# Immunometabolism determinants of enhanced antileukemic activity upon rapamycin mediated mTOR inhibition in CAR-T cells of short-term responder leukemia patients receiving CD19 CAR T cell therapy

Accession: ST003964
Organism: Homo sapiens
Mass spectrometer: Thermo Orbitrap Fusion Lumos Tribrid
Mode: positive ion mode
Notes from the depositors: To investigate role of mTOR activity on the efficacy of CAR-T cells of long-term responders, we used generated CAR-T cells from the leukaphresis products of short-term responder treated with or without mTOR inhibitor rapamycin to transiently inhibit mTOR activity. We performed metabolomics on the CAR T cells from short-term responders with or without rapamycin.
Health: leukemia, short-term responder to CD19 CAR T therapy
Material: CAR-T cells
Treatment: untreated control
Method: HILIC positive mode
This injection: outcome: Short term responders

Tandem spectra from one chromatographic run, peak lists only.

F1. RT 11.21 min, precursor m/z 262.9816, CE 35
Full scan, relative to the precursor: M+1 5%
{"mz": [104.992,180.978,51.999,45.986],
 "intensity": [10000,6006,4390,3894]}

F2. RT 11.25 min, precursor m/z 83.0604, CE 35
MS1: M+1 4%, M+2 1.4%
{"mz": [42.034],
 "intensity": [10000]}

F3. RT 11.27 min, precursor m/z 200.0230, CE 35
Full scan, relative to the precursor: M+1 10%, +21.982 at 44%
{"mz": [50.725,162.426,191.309,136.110,59.589,46.824,46.135,136.553,96.279,71.039,139.392,97.136,99.273,89.540,97.426],
 "intensity": [10000,5713,5615,5601,5532,5249,5186,5083,4995,4990,4878,4817,4805,4670,4543]}

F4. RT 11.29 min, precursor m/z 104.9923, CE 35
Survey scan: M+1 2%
{"mz": [64.016,94.118,71.091,71.989],
 "intensity": [10000,992,919,876]}

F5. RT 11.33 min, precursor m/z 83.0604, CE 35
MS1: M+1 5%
{"mz": [42.034],
 "intensity": [10000]}

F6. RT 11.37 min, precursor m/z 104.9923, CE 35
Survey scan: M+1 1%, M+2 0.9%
{"mz": [64.016,88.076,44.049],
 "intensity": [10000,1550,1196]}

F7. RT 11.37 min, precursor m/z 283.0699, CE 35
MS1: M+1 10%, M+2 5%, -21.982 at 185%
{"mz": [283.069,89.060,270.793,91.953],
 "intensity": [10000,5859,4150,3862]}

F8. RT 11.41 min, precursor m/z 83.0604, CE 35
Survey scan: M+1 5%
{"mz": [42.034],
 "intensity": [10000]}

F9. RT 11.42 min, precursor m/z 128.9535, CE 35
{"mz": [44.049,128.953,62.982,68.049,65.051,85.113,59.907],
 "intensity": [10000,9435,8055,4198,3578,3420,3113]}

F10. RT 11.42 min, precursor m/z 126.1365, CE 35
{"mz": [62.089,69.045,44.049],
 "intensity": [10000,5948,4990]}

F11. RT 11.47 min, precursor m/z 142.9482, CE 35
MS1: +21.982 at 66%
{"mz": [61.028,43.018,42.034,65.952],
 "intensity": [10000,4543,2039,469]}

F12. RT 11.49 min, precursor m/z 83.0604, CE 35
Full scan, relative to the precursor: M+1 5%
{"mz": [42.034],
 "intensity": [10000]}

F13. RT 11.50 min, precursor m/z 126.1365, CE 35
{"mz": [62.089,44.049,70.048,114.016],
 "intensity": [10000,8450,4793,4554]}

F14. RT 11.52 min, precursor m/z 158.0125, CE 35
{"mz": [58.065,57.070],
 "intensity": [10000,1968]}

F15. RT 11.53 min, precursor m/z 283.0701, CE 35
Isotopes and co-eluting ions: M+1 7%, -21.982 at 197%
{"mz": [262.221,283.069,252.111,151.812],
 "intensity": [10000,9609,9019,8140]}

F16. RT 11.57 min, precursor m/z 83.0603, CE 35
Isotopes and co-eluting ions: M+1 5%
{"mz": [42.034],
 "intensity": [10000]}

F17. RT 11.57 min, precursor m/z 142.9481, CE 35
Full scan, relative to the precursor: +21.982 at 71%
{"mz": [61.028,43.018,42.034,113.845],
 "intensity": [10000,3777,1241,448]}

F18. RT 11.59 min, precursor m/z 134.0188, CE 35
{"mz": [84.086,121.103,94.087,85.111],
 "intensity": [10000,8315,7954,7246]}

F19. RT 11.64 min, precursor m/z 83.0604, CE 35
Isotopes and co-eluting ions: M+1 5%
{"mz": [42.034],
 "intensity": [10000]}

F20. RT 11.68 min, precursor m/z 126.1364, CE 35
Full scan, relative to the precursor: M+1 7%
{"mz": [62.088,44.049,102.892],
 "intensity": [10000,5637,4929]}

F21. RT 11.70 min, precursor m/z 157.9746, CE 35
{"mz": [58.065,57.070,44.002],
 "intensity": [10000,2023,958]}

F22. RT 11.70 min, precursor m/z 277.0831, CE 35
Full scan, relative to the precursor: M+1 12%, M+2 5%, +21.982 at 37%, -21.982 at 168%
{"mz": [169.095,147.113,99.985,48.912,157.133,119.858,152.859,171.926,157.102,57.052,72.093],
 "intensity": [10000,9653,8442,8262,7725,7349,7344,7236,6631,6406,6040]}

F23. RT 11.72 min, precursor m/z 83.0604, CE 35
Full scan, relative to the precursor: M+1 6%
{"mz": [42.034],
 "intensity": [10000]}

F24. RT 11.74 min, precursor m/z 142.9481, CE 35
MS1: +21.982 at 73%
{"mz": [61.028,43.018,42.034,102.872],
 "intensity": [10000,4058,1394,489]}

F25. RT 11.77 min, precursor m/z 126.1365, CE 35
{"mz": [62.089,88.982,43.921,90.949],
 "intensity": [10000,6085,5998,5861]}

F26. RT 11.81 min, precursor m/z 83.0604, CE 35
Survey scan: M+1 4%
{"mz": [42.034],
 "intensity": [10000]}

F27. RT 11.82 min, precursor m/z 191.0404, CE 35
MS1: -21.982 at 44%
{"mz": [191.040,99.993,148.112,87.044,139.016,173.029,123.914],
 "intensity": [10000,4116,2729,2366,2034,1914,1898]}

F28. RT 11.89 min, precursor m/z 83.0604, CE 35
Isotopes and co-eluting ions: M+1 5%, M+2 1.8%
{"mz": [42.034],
 "intensity": [10000]}

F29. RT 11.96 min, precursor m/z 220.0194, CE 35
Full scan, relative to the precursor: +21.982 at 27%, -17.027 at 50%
{"mz": [62.981,104.992,50.726,68.566,141.037,78.711,50.724,62.670,152.684,42.272,42.584,74.157],
 "intensity": [10000,9941,2744,2700,2554,2524,2466,2437,2281,2225,2179,2134]}

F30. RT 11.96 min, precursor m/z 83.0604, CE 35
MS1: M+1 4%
{"mz": [42.034],
 "intensity": [10000]}

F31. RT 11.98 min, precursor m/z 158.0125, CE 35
{"mz": [58.065,95.085,66.082],
 "intensity": [10000,1963,1442]}

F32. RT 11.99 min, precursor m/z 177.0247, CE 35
{"mz": [177.024,134.096,76.957,159.998,62.982,159.014],
 "intensity": [10000,6538,4653,4255,3718,3152]}

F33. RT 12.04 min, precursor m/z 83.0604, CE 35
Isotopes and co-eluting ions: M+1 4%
{"mz": [42.034],
 "intensity": [10000]}

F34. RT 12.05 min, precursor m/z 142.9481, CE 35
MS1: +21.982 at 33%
{"mz": [61.028,43.018,42.034,125.161],
 "intensity": [10000,4353,900,504]}

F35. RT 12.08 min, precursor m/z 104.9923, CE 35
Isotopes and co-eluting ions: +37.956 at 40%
{"mz": [64.016,50.725,95.049,77.716,47.541,80.338,42.547,61.437,45.236],
 "intensity": [10000,2852,1743,1581,1453,1237,1228,1224,1144]}

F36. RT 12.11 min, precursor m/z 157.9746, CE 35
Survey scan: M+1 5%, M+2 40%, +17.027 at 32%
{"mz": [58.065,57.070,55.010,71.970],
 "intensity": [10000,3442,1420,1368]}

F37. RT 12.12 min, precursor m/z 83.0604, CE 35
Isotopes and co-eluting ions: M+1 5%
{"mz": [42.034],
 "intensity": [10000]}

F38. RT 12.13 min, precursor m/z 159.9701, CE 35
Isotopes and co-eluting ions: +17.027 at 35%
{"mz": [149.618,149.583,149.605,143.441,78.663,58.520,149.642,52.443,42.443,66.267,52.463,59.391,87.755],
 "intensity": [10000,7188,6865,6494,5654,5645,5610,5547,5532,5327,5063,5059,5039]}

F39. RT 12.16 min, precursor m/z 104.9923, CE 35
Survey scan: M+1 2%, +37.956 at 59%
{"mz": [64.016,95.049,50.725,87.694,46.738,41.088,90.482,53.617,41.202,51.652,48.493],
 "intensity": [10000,3425,2661,1813,1649,1604,1582,1384,1362,1304,1293]}

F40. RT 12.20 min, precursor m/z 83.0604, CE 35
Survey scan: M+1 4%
{"mz": [42.034],
 "intensity": [10000]}
